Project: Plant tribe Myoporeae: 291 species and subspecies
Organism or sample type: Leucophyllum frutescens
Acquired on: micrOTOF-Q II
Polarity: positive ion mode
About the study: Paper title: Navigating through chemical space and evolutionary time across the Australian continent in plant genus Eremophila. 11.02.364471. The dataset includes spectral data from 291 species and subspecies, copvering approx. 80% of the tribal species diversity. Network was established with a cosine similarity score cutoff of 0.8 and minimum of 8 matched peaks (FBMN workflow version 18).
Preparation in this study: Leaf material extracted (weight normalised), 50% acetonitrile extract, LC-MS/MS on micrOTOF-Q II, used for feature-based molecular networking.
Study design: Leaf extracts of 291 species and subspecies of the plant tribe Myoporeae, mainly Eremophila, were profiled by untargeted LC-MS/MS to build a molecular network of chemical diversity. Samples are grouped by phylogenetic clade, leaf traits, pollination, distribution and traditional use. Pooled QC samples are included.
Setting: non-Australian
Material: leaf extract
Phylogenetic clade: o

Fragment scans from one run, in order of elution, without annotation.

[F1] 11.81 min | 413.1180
413.1160:18 383.1200:8 231.0631:12 180.0348:4 179.0340:25 174.0634:6 173.0570:7 166.0553:11 165.0542:100

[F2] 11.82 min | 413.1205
413.1235:12 384.1047:4 383.1164:11 365.1102:4 343.1131:3 233.0835:8 231.0632:7 203.0697:8 179.0811:5 179.0357:32 173.0617:10 166.0578:6 165.0550:100 145.0616:4

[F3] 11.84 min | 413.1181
413.1204:8 383.1114:8 233.0817:4 231.0693:7 203.0690:6 179.0333:18 173.0572:6 166.0606:14 165.0552:100

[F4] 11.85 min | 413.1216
413.1242:11 384.1122:3 383.1111:5 233.0922:3 231.0661:6 203.0704:6 179.0336:26 173.0592:5 166.0561:17 165.0539:100

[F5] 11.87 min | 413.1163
384.1178:4 383.1135:7 233.0830:3 231.0649:7 203.0703:10 179.0349:21 173.0636:4 166.0570:9 165.0549:100

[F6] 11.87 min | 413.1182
383.1174:12 233.0807:6 231.0680:8 203.0685:5 180.0374:6 179.0345:28 173.0548:5 166.0587:12 165.0553:100

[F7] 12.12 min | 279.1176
249.1076:3 232.1045:8 231.0989:41 220.1051:10 219.0998:66 218.0889:4 206.0811:4 205.0806:14 204.0773:100 203.0638:7 202.0989:7 201.0827:4 201.0530:4 198.0692:4 190.0903:3 189.0833:14 189.0542:19 188.0847:68 187.0713:8 181.0960:3 173.0587:7 166.0555:6 159.0800:3 146.0656:4 146.0387:3 145.0642:10 91.0589:4

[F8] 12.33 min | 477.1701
294.1061:16 293.1031:100 279.1274:3 235.0944:18 197.0796:11 196.0660:4 195.0636:14

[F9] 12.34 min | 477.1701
294.1066:12 293.1000:100 236.1004:3 235.0950:32 207.0988:4 197.0759:6 195.0664:15

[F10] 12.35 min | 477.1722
295.1069:3 294.1050:22 293.1012:100 236.0975:6 235.0975:28 197.0775:10 195.0651:18 185.0804:3

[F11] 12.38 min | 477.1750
294.1055:20 293.1013:100 263.0927:3 247.0976:4 236.1009:5 235.0985:22 197.0813:12 195.0622:15

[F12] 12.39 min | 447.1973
411.1817:13 399.1833:5 384.1527:3 381.1580:4 380.1629:9 371.1509:5 368.1599:3 365.1361:5 359.1458:10 358.1396:24 343.1181:4 279.1248:6 261.1117:9 249.1122:12 233.1178:11 232.1055:5 231.1004:32 220.1069:14 219.1019:100 207.1027:5 205.0847:6 204.0783:25 202.0980:5 188.0835:4 182.0881:8 181.0858:64 166.0634:5 81.0324:4

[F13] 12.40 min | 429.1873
412.1811:10 411.1801:34 384.1538:14 381.1593:16 380.1610:33 371.1455:17 368.1613:14 365.1386:33 359.1477:27 358.1439:37 353.1352:11 344.1346:18 336.1358:11 329.1388:10 328.1342:31 277.0706:11 263.0931:12 261.1133:21 233.1195:21 231.0998:34 221.0783:20 219.1002:49 209.0800:15 202.1027:9 182.0899:17 181.0863:100 166.0613:18 165.0568:14

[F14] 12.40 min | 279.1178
232.1019:11 231.1567:7 231.1013:31 219.0991:57 218.0919:7 216.0904:5 205.0807:18 204.0777:100 203.0786:7 202.0960:12 201.0539:7 189.0876:18 189.0523:16 188.0857:56 187.0736:6 181.0893:7 173.0662:4 159.0940:5 145.0616:8

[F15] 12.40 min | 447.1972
411.1789:11 399.1806:5 381.1618:4 380.1607:11 371.1476:7 368.1614:5 365.1362:5 359.1461:10 358.1411:35 343.1163:5 328.1276:5 279.1248:5 261.1127:11 249.1099:11 233.1160:12 232.1055:5 231.1010:35 220.1051:13 219.1013:100 207.1009:5 205.0852:7 204.0783:20 202.0992:6 188.0833:4 182.0896:7 181.0861:70 166.0619:7 81.0328:5

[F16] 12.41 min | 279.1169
233.1159:4 232.0965:6 231.0987:33 220.1025:5 219.1022:51 218.0901:5 216.0754:3 205.0791:16 204.0783:100 203.0691:3 202.0984:7 189.0865:20 189.0518:16 188.1544:3 188.0828:46 181.0880:6 175.0736:3 161.0563:3 159.0880:5 145.0653:9

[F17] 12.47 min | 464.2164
429.2107:6 412.1706:5 411.1782:10 399.1821:8 384.1530:5 380.1516:8 359.1405:7 358.1351:7 344.1212:4 280.1455:4 279.1244:9 262.1165:5 261.1110:17 249.1130:22 233.1171:21 231.1012:25 220.1044:16 219.1013:100 207.0973:10 205.0851:16 204.0772:24 202.1031:4 197.0806:4 195.1010:4 182.0881:10 181.0868:74 166.0624:4 81.0344:6

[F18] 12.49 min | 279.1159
250.1580:5 233.1127:5 232.0964:6 231.1019:38 219.1015:64 218.0863:8 217.0807:6 216.1406:5 216.0933:5 205.0802:16 204.0770:100 203.0690:6 202.0999:10 189.0876:24 189.0514:20 188.0820:60 173.0563:6 159.0800:5 145.0687:13 138.0633:5

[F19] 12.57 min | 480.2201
436.9722:5 264.0864:7 252.1344:17 251.1270:100 233.1151:23 221.1149:9 220.1094:23 207.1032:5 202.1232:5 196.0887:5 195.0628:21 119.0853:4 83.0477:22

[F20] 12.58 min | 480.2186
264.0888:4 263.0858:3 252.1329:13 251.1288:100 250.9389:4 234.1176:7 233.1178:29 221.1150:10 220.1062:19 207.1061:6 202.0953:8 196.0925:5 195.0652:24 189.0852:3 181.0842:5 83.0494:23

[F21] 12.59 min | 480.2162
252.1337:15 251.1271:100 234.1180:3 233.1165:20 220.1108:15 207.1014:5 202.1011:4 196.0701:4 195.0644:20 83.0470:12

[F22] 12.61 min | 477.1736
431.1444:8 293.1201:6 264.1038:8 263.0937:43 251.1294:100 236.1036:6 235.0917:31 233.1193:20 232.0685:5 221.1157:9 220.1113:21 219.1032:10 207.1074:6 205.0781:8 196.0762:7 195.0639:76 181.0848:12 153.1083:6 137.0181:6 83.0495:11

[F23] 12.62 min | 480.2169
264.1168:3 252.1328:13 251.1282:100 234.1229:7 233.1171:33 221.1238:7 220.1097:20 218.0887:4 207.1006:18 202.0932:6 196.0677:4 195.0656:21 189.0900:5 181.0856:4 83.0511:18

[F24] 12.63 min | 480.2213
252.1298:11 251.1269:100 233.1198:18 221.1145:7 220.1089:14 207.1047:7 202.1007:4 196.0673:3 195.0688:12 83.0497:12

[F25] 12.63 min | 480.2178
252.1300:14 251.1273:100 234.1185:4 233.1169:26 221.1188:5 220.1102:15 207.0983:5 206.0862:3 202.0968:6 195.0658:26 189.0933:4 83.0459:15

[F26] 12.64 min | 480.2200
337.6505:4 253.1535:4 252.1305:17 251.1266:100 236.1052:4 233.1209:24 223.0939:3 221.1147:5 220.1108:19 207.1004:7 202.0903:6 196.0696:3 195.0662:26 189.0914:5 181.0883:4 83.0483:9

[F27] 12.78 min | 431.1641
395.1489:34 383.1537:13 365.1434:10 364.1295:20 363.1212:9 355.1175:10 352.1280:12 343.1136:10 342.1100:32 312.0979:9 233.0842:8 231.1013:21 220.1030:10 219.1018:55 217.0870:9 215.0696:23 207.1047:8 205.0824:13 204.0787:25 203.0701:80 191.0713:10 187.0741:15 181.0866:79 173.0594:10 169.1007:8 166.0574:18 165.0541:100 81.0352:14

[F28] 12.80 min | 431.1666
395.1477:25 383.1483:10 365.1347:13 364.1319:24 355.1208:10 352.1289:13 343.1172:20 342.1080:54 249.1106:14 245.0899:13 233.1189:13 233.0786:16 231.1011:32 219.1010:92 217.0880:16 215.0706:23 207.1008:10 205.0869:15 204.0807:37 203.0702:94 191.0676:10 189.0542:12 187.0811:9 182.0873:16 181.0856:79 166.0583:27 165.0568:100 81.0328:11

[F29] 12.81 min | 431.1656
413.1657:12 396.1445:11 395.1501:29 365.1229:18 364.1273:20 355.1182:10 352.1257:14 343.1184:24 342.1111:52 261.1127:14 249.1130:12 233.1207:12 233.0865:13 231.1027:32 220.1082:13 219.1017:100 217.0892:13 216.0761:11 215.0706:46 205.0863:11 204.0778:43 203.0697:98 187.0751:9 182.0905:16 181.0842:73 166.0616:15 165.0543:100 81.0329:18

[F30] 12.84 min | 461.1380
441.1439:4 294.1056:18 293.1010:91 278.0788:18 277.0712:100 264.0952:4 263.0878:10 248.0601:7 247.0588:29 236.0936:6 235.0970:42 231.0632:5 220.0682:6 219.0670:30 197.0778:10 196.0684:6 195.0665:39 191.0710:6 189.0692:7 185.0829:5 182.0564:7 181.0903:7 181.0512:19 179.0344:42 176.0865:8 169.0464:5 165.0548:9 162.0649:4

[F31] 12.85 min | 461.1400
294.1045:12 293.1020:100 279.0894:4 278.0765:12 277.0699:63 264.1144:4 263.0925:8 248.0606:7 247.0597:20 236.1081:3 235.0994:26 220.0661:5 219.0657:27 204.0924:3 197.0829:5 195.0667:23 185.0818:4 181.0976:3 181.0487:6 180.0468:3 179.0327:26 176.0883:3

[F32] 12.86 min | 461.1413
415.1360:3 294.1074:17 293.1035:100 279.0776:6 278.0736:15 277.0693:93 263.0917:8 248.0587:4 247.0577:15 236.1023:5 235.0971:31 221.0758:3 220.0687:8 219.1391:4 219.0683:36 217.0600:3 207.0978:5 205.0859:6 197.0813:7 196.0707:4 195.0661:27 189.0516:4 182.0580:7 181.0852:5 181.0494:11 179.0328:23 176.0842:4 165.0568:5

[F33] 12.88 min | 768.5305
394.2847:15 393.2835:72 378.2737:4 377.2606:23 376.2584:100

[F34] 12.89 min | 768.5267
395.2744:6 394.2926:15 393.2851:56 378.2609:4 377.2630:16 376.2595:100

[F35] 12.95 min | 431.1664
395.1483:26 383.1497:13 365.1329:11 364.1283:20 355.1155:11 343.1137:18 342.1094:57 312.0993:12 261.1103:17 249.1121:9 233.1125:13 233.0838:10 231.1010:28 220.1039:15 219.1024:80 217.0856:12 215.0716:40 207.1008:9 205.0835:11 204.0776:40 203.0697:100 191.0722:9 182.0904:9 181.0856:78 175.0759:10 166.0601:15 165.0547:87 81.0332:12

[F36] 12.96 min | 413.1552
396.1557:20 395.1508:78 383.1535:25 380.1247:33 369.1331:16 368.1234:45 365.1384:46 364.1312:62 363.1307:18 355.1176:23 353.1222:23 352.1260:52 349.1059:45 343.1150:48 342.1121:70 328.0918:20 327.0838:24 321.1078:17 312.0981:45 261.1084:37 231.1002:34 219.1014:15 217.0884:23 215.0705:60 203.0723:23 181.0859:100 166.0616:53 165.0558:82

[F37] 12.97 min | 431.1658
395.1491:25 383.1494:13 365.1331:12 364.1280:22 355.1147:14 352.1306:12 343.1126:24 342.1088:69 261.1108:12 245.0813:8 233.1144:13 233.0814:13 231.1024:30 220.1039:12 219.1012:82 217.0855:13 215.0700:37 205.0811:11 204.0766:39 203.0697:100 191.0714:8 187.0744:9 182.0886:9 181.0856:79 175.0750:9 166.0601:17 165.0548:91 81.0330:12

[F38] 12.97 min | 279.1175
232.1041:9 231.1018:32 220.1025:7 219.0996:61 218.0966:10 216.0800:4 205.0805:10 204.0782:100 202.0929:6 201.0516:8 198.1756:5 198.0729:4 189.0866:24 189.0566:25 188.0850:72 187.0713:5 174.0703:5 173.0597:6 159.0818:11 145.0694:10

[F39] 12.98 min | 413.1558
396.1518:18 395.1499:80 383.1494:24 380.1255:33 369.1354:14 368.1212:31 365.1335:34 364.1280:72 355.1208:23 353.1340:22 352.1288:41 350.1077:14 349.1115:21 343.1127:40 342.1112:86 328.0928:18 322.1278:17 313.0969:14 312.0992:39 261.1089:16 231.0987:29 219.1031:15 217.0840:15 215.0676:60 203.0678:20 181.0860:100 166.0632:33 165.0533:88

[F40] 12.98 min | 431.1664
395.1485:32 383.1496:14 365.1334:13 364.1309:25 355.1173:11 352.1296:11 343.1143:21 342.1096:74 312.0990:9 261.1102:15 249.1125:9 245.0816:9 233.1138:12 233.0812:12 231.1013:29 220.1057:11 219.1018:87 217.0853:14 215.0718:35 205.0829:12 204.0769:34 203.0707:98 191.0685:11 182.0887:9 181.0861:86 166.0594:16 165.0543:100 81.0334:11

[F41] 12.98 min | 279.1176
233.1188:3 232.1038:12 231.1017:57 220.1068:17 219.1002:59 218.0919:9 216.0784:7 215.1015:3 205.0853:16 204.0776:100 202.0985:4 202.0706:3 201.0548:4 198.0625:5 190.0551:3 189.0844:15 189.0576:15 188.0828:74 187.0744:7 186.1348:3 174.0628:5 173.0588:6 159.0812:12 156.0993:4 145.0635:12

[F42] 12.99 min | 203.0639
203.0667:7 189.0528:29 188.0461:32 175.0714:5 174.0616:6 173.0592:35 172.0525:14 171.0443:6 161.0585:17 159.0450:6 158.0354:9 157.0275:30 155.0621:22 146.0728:13 146.0347:7 145.0642:75 144.0583:7 143.0510:13 131.0501:12 130.0410:25 129.0388:9 127.0515:7 117.0695:53 116.0589:10 115.0539:100 103.0600:7 102.0445:17 91.0566:14

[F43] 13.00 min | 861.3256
432.1723:8 431.1717:27 415.1649:3 414.1628:22 413.1591:100 396.1484:3 395.1484:11 383.1466:4 343.1152:3 342.1107:13 280.1286:6 279.1234:49 264.0938:10 263.0909:56 249.1116:12 234.0798:4 233.0811:28 219.1003:18 215.0711:4 203.0699:14 181.0868:7 165.0557:4

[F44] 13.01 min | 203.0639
190.0538:5 189.0535:20 188.0468:26 174.0622:5 173.0587:31 172.0510:13 171.0426:6 161.0592:13 160.0510:6 159.0382:6 158.0353:12 157.0294:23 155.0582:19 146.0642:6 146.0373:13 145.0637:69 143.0499:21 131.0485:10 130.0414:23 129.0376:9 127.0614:8 118.0729:12 117.0690:46 116.0601:9 115.0542:100 103.0502:7 102.0459:15 91.0552:9

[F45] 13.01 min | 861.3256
432.1697:6 431.1696:31 415.1634:4 414.1614:26 413.1584:100 396.1465:4 395.1483:13 383.1397:5 343.1115:5 342.1085:13 280.1280:9 279.1217:52 264.0927:9 263.0901:61 249.1132:9 234.0834:5 233.0799:32 219.1014:18 203.0692:15 181.0863:8 165.0557:8

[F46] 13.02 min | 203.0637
189.0551:18 188.0450:30 175.0540:4 173.0582:46 172.0495:19 171.0418:5 161.0566:9 159.0439:7 158.0334:12 157.0289:31 155.0603:16 146.0685:14 146.0350:8 145.0646:73 144.0547:6 143.0468:21 132.0533:5 131.0463:8 130.0416:27 129.0425:10 127.0549:13 117.0689:61 116.0595:13 115.0543:100 103.0528:8 102.0445:16 91.0561:15 77.0388:5

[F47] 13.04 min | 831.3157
432.1726:5 431.1680:30 414.1644:20 413.1600:74 401.1517:8 395.1483:15 384.1505:9 383.1519:38 365.1383:12 353.1458:5 342.1067:12 312.0932:4 280.1241:10 279.1223:52 264.0947:13 263.0917:100 261.1103:5 250.1194:4 249.1135:28 234.0843:11 233.0803:44 219.0999:30 215.0704:7 204.0760:5 203.0701:30 189.0901:5 181.0896:7 165.0563:7

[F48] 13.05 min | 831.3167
432.1696:6 431.1693:37 414.1643:33 413.1570:99 402.1653:6 401.1510:11 396.1470:6 395.1462:12 384.1521:8 383.1467:64 365.1402:9 343.1147:7 342.1087:20 312.0995:10 280.1218:12 279.1195:67 264.0967:16 263.0927:100 249.1090:29 245.0825:9 234.0826:15 233.0815:60 219.1010:29 215.0665:9 203.0718:33 181.0818:6 165.0528:12 151.0735:6

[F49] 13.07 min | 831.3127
432.1803:12 431.1700:32 414.1641:31 413.1544:100 401.1624:8 396.1515:6 395.1572:21 384.1529:18 383.1475:54 365.1426:6 342.1088:18 312.0929:9 280.1263:10 279.1233:50 264.0964:18 263.0929:90 250.1181:11 249.1151:28 245.0823:16 234.0806:8 233.0821:60 220.1083:9 219.1008:34 215.0778:7 203.0653:38 189.0877:6 181.0894:10 165.0551:12

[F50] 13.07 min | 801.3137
384.1476:30 383.1499:100 366.1413:10 365.1465:23 353.1344:14 325.0981:10 313.1029:10 312.1007:24 264.1625:5 264.0947:14 263.0913:89 251.1260:5 249.1140:44 245.0799:5 234.0884:5 233.0765:66 231.1073:6 219.0998:25 203.0667:32 201.0962:6 190.0961:8 189.0895:21 181.0965:6 165.0600:15 151.0740:14

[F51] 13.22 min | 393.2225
377.2636:21 376.2607:100 339.2000:6 315.2572:7 315.1973:6 297.1709:29 292.2181:6 255.1574:7 247.1320:7 231.1564:8 227.1498:8 220.1430:6 219.1382:18 209.1531:7 201.1310:23 192.1528:5 191.1445:24 177.1205:5 175.1500:24 173.1279:10 163.1277:6 151.1127:5 133.1008:19 119.0864:7 113.0943:8 109.1000:7 95.0488:30 83.0471:11
